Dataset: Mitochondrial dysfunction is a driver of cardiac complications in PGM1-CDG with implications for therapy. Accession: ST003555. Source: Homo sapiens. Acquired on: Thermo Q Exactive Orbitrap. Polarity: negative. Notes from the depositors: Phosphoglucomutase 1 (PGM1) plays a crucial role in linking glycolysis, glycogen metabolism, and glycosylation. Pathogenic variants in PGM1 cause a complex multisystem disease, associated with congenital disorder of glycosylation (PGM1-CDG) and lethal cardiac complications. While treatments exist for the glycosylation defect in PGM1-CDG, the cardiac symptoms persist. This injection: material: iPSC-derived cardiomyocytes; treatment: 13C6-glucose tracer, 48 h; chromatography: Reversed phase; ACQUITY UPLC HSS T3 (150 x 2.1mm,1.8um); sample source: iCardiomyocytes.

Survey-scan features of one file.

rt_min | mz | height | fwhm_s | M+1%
10.61 | 401.130 | 5.0e5 | 128 | -
10.65 | 145.062 | 1.8e6 | 144 | -
10.68 | 130.944 | 1.5e7 | 5 | -
10.68 | 155.002 | 1.1e7 | 16 | -
10.68 | 100.934 | 7.0e6 | 86 | -
10.68 | 162.894 | 2.1e6 | 244 | -
10.68 | 198.905 | 6.6e5 | 124 | -
10.68 | 127.015 | 5.2e5 | 150 | -
10.69 | 119.035 | 6.9e6 | 24 | -
10.69 | 122.025 | 4.4e6 | 179 | -
10.69 | 185.043 | 3.9e6 | 66 | -
10.69 | 160.893 | 1.4e6 | 225 | -
10.69 | 156.895 | 1.2e6 | 228 | -
10.69 | 204.904 | 1.1e6 | 145 | -
10.69 | 134.047 | 1.0e6 | 241 | -
10.69 | 202.903 | 6.7e5 | 152 | -
10.69 | 130.944 | 1.3e7 | 3 | -
10.70 | 213.038 | 1.3e6 | 50 | 9
10.70 | 118.927 | 1.2e6 | 164 | -
10.79 | 158.893 | 7.1e5 | 25 | -
10.87 | 193.082 | 1.6e6 | 15 | -
10.88 | 96.970 | 1.6e7 | 3 | -
10.89 | 295.042 | 6.1e6 | 17 | 10
10.92 | 297.038 | 5.2e5 | 16 | -
10.96 | 96.970 | 1.6e7 | 3 | -
10.96 | 332.199 | 5.8e5 | 60 | -
10.96 | 154.997 | 4.9e5 | 67 | -
10.97 | 100.934 | 6.5e6 | 28 | -
10.97 | 197.007 | 3.7e6 | 53 | -
10.98 | 182.997 | 8.5e5 | 60 | -
10.99 | 96.970 | 1.6e7 | 12 | -
11.00 | 251.015 | 1.0e6 | 59 | -
11.04 | 119.035 | 6.4e6 | 9 | -
11.05 | 145.051 | 3.1e6 | 22 | -
11.08 | 169.012 | 9.8e6 | 68 | -
11.15 | 133.051 | 1.3e6 | 88 | -
11.15 | 170.015 | 5.1e5 | 62 | -
11.19 | 166.082 | 1.3e6 | 15 | -
11.22 | 100.934 | 6.2e6 | 2 | -
11.23 | 158.119 | 6.2e6 | 85 | -
